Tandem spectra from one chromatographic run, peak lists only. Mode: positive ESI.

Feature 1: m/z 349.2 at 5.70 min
Strong [over 33%]: 349.2 | Medium [8 to 33%]: 347.2,262.9,317.2 | Weak [up to 8%]: 328.9,349.1,232.1,108.9,273.9,133.1,325.6,296.2,235.1,235.1,331.2,349.2,185.9,216.9,251.2,347.3,349.3,307.2

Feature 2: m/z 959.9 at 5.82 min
Strong [over 33%]: 960.0 | Medium [8 to 33%]: 349.2,351.2,477.2,847.7,661.2,849.1,890.9,922.1,914.9,357.2,405.3,415.3,820.8,872.7,548.4,793.2,826.2,914.6,191.1,783.2,323.2

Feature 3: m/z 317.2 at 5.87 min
Strong [over 33%]: 317.2 | Weak [up to 8%]: 315.2,315.2,135.1,219.1,295.2,251.1,121.0,165.1,165.2,262.1,284.1,113.1,307.9,107.2,212.2,155.1,277.2,282.7,302.9,245.5,315.3

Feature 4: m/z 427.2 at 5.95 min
Strong [over 33%]: 367.2,427.2,368.2 | Medium [8 to 33%]: 369.2 | Weak [up to 8%]: 357.2,339.2,211.1,229.1,227.0,355.2,181.1,148.3,300.2,369.2,219.1,371.3,316.2,337.2,359.2,96.5,331.1,245.1

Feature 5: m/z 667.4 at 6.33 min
Strong [over 33%]: 257.1,239.1,353.2,335.2,371.2,275.1 | Medium [8 to 33%]: 535.3,336.2,439.2,440.2,354.2,323.2,258.1,209.1,240.1,372.2,441.3,355.2 | Weak [up to 8%]: 221.1,227.1,536.3,271.1

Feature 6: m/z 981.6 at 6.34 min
Strong [over 33%]: 667.4,239.1,353.2,335.2,668.4,257.1 | Medium [8 to 33%]: 371.2,439.2,669.5,535.3,359.2,336.2,275.1,354.2,673.5,240.1,227.1,631.4 | Weak [up to 8%]: 341.2,258.1,632.4,381.2

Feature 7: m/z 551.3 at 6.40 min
Strong [over 33%]: 551.4 | Medium [8 to 33%]: 235.1 | Weak [up to 8%]: 335.2,337.2,156.1,235.3,436.2,186.1,496.3,273.1,286.7,347.5,210.1,545.3,443.2,151.0,351.2,354.2,353.1,259.3,275.1,335.2

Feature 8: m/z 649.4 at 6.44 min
Strong [over 33%]: 337.2,235.1 | Medium [8 to 33%]: 338.2,335.2,149.1 | Weak [up to 8%]: 353.2,649.4,236.1,165.1,320.2,336.2,371.2,337.1,535.3

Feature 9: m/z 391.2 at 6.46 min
Strong [over 33%]: 391.2 | Medium [8 to 33%]: 335.2,349.1,239.1,229.1,371.2,353.2,305.9 | Weak [up to 8%]: 235.1,149.0,201.0,211.1,288.7,101.4,247.0,298.1,305.4,264.1,374.2,377.3,163.0,201.7

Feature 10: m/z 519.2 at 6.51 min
Strong [over 33%]: 519.2,297.1 | Medium [8 to 33%]: 298.1,255.1,256.1,419.2 | Weak [up to 8%]: 337.2,238.1,412.2,517.4,299.1,143.1,211.9,316.2,371.2,461.3,257.2,149.0,443.2,209.1,230.4,306.2

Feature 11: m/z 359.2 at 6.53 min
Strong [over 33%]: 359.2,341.2,257.1,245.1 | Medium [8 to 33%]: 188.1,216.1,342.2,104.0,217.1,187.1,288.9,353.2,275.2,359.4,320.6,227.0,263.1,113.5,315.2 | Weak [up to 8%]: 251.9,279.2,298.0

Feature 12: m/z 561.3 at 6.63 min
Strong [over 33%]: 561.4 | Medium [8 to 33%]: 449.2 | Weak [up to 8%]: 248.1,561.5,355.2,489.9,363.1,249.2,341.2,238.9,319.9,559.0,341.0,383.2,465.2,187.1,523.4,177.1,321.1,135.1,537.0,285.1

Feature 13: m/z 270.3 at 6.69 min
Strong [over 33%]: 270.3 | Medium [8 to 33%]: 167.6,218.1 | Weak [up to 8%]: 125.5,270.4,205.5,224.9,170.0,156.1,211.1,115.0,245.1,74.4,255.2,110.8,227.1,121.1,256.2,117.0,173.1,127.1,223.9

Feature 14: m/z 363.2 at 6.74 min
Strong [over 33%]: 363.3 | Medium [8 to 33%]: 323.2,361.2,341.2 | Weak [up to 8%]: 227.0,342.2,160.2,324.7,344.7,101.0,343.2,208.1,324.0,344.2,222.9,251.2,295.1,275.7,320.7,339.9,155.0,173.1

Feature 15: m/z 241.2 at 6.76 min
Strong [over 33%]: 241.2 | Medium [8 to 33%]: 157.1 | Weak [up to 8%]: 119.1,74.9,208.6,219.6,228.1,111.1,230.0,76.6,142.1,200.1,60.8,167.0,210.6,120.7,113.1,172.1,229.1,175.3,186.1,152.1

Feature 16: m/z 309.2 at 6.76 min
Strong [over 33%]: 309.2 | Medium [8 to 33%]: 306.7,266.2,307.2,171.1,242.1,144.1,185.1,206.1,270.4,235.1,189.9,296.6 | Weak [up to 8%]: 283.0,211.1,193.6,309.1,215.1,279.2,307.1,120.0,270.3

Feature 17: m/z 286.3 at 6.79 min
Strong [over 33%]: 286.3,241.2 | Medium [8 to 33%]: 242.2 | Weak [up to 8%]: 157.1,284.3,220.9,185.1,122.8,213.1,223.1,286.5,284.3,156.1,110.7,261.2,277.1,240.0,216.2,262.5,286.1,279.8,79.3

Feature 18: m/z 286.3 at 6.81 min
Strong [over 33%]: 286.3 | Medium [8 to 33%]: 241.2 | Weak [up to 8%]: 284.3,268.3,242.2,257.1,220.9,234.4,127.1,221.5,241.0,248.1,158.6,253.1,151.0,157.1,286.2,194.6,123.1,146.3,158.1,260.1

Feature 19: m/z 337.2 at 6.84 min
Strong [over 33%]: 337.2,207.1,235.1 | Medium [8 to 33%]: 177.1,319.2,208.1 | Weak [up to 8%]: 320.2,109.6,236.1,103.6,103.3,109.1,259.3,142.9,335.2,299.4,259.1,63.0,134.9,197.3,294.2,149.1

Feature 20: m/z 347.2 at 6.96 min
Strong [over 33%]: 261.1,347.2,220.1 | Medium [8 to 33%]: 262.2,221.1,221.1,301.2,345.2,133.1,237.1,121.0,267.2,249.1 | Weak [up to 8%]: 235.5,199.2,289.1,260.2,280.0,274.2,309.2,324.9,178.1

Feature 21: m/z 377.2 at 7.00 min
Strong [over 33%]: 377.2 | Medium [8 to 33%]: 375.2,377.2 | Weak [up to 8%]: 330.2,316.0,250.1,265.1,374.2,335.1,243.9,374.2,180.1,266.3,114.1,223.1,268.2,78.4,214.1,254.9,256.6,376.9,250.2

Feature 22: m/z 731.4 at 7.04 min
Strong [over 33%]: 377.2 | Medium [8 to 33%]: 378.2,731.3,229.0 | Weak [up to 8%]: 240.0,291.8,375.2,358.2,376.7,511.1,655.8,377.3,544.7,728.4,653.7,429.3,429.9,522.1,553.3,377.2,457.3,162.9

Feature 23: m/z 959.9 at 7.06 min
Strong [over 33%]: 960.0 | Medium [8 to 33%]: 377.2,480.8,594.8,895.3,928.7,955.7,886.7,376.2,833.8,752.3,182.1,655.9,892.6,872.2,885.1,758.4,506.5,454.1,684.0,873.2,897.2

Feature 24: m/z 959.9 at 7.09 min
Strong [over 33%]: 960.0 | Medium [8 to 33%]: 960.1,916.8,960.1,878.7,881.2,550.8,812.2,742.6,277.2,415.2,519.4,729.3,817.8,910.8,229.1,754.7,852.8,879.1,955.7,345.2,348.2

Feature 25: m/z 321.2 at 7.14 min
Strong [over 33%]: 321.2 | Medium [8 to 33%]: 221.1,319.2,149.1,274.2,193.1,306.2,305.2,319.2 | Weak [up to 8%]: 277.2,280.9,140.1,194.1,319.3,290.2,321.2,138.3,321.1,190.9,126.1,199.1,180.1

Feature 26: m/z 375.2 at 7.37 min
Strong [over 33%]: 375.3 | Weak [up to 8%]: 373.2,242.8,263.1,315.9,345.8,267.2,354.9,291.1,203.9,90.8,292.4,307.2,329.1,371.6,168.0,232.9,275.9,307.2,332.9,372.2,159.0

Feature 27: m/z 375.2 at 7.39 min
Strong [over 33%]: 375.3 | Medium [8 to 33%]: 375.2 | Weak [up to 8%]: 369.0,141.0,373.2,355.3,331.2,210.2,288.9,147.0,209.1,352.9,263.9,215.9,171.1,271.1,283.0,355.1,135.1,180.9,297.1,306.7

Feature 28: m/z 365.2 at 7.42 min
Strong [over 33%]: 263.2,365.3 | Medium [8 to 33%]: 264.2,149.1,365.2,363.3,165.1,227.0,365.2,159.0,274.9,161.1,362.2,363.1,237.2,286.3,191.7,279.9,240.2,300.9,150.1,159.1

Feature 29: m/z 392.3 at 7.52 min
Strong [over 33%]: 392.3,221.2,374.3 | Medium [8 to 33%]: 250.2,222.2,236.2,220.2,178.1,390.3,150.1,238.2 | Weak [up to 8%]: 249.2,149.0,206.2,392.2,192.1,251.2,262.2,267.2,290.2,177.1,195.5

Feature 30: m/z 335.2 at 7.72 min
Strong [over 33%]: 335.3 | Medium [8 to 33%]: 235.1,207.1,268.2,335.2,266.2,100.8,144.3,271.2,271.0,333.7,97.6,257.2,171.1,111.0,333.1,241.6,248.2,252.4,264.1,329.5 | Weak [up to 8%]: 232.9

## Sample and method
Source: Cyanobacteria
Instrument: maXis
Preparation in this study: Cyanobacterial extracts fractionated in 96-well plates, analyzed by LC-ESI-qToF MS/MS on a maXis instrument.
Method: LC-ESI-qToF MS/MS, maXis
Project: Cyanobacteria
Repository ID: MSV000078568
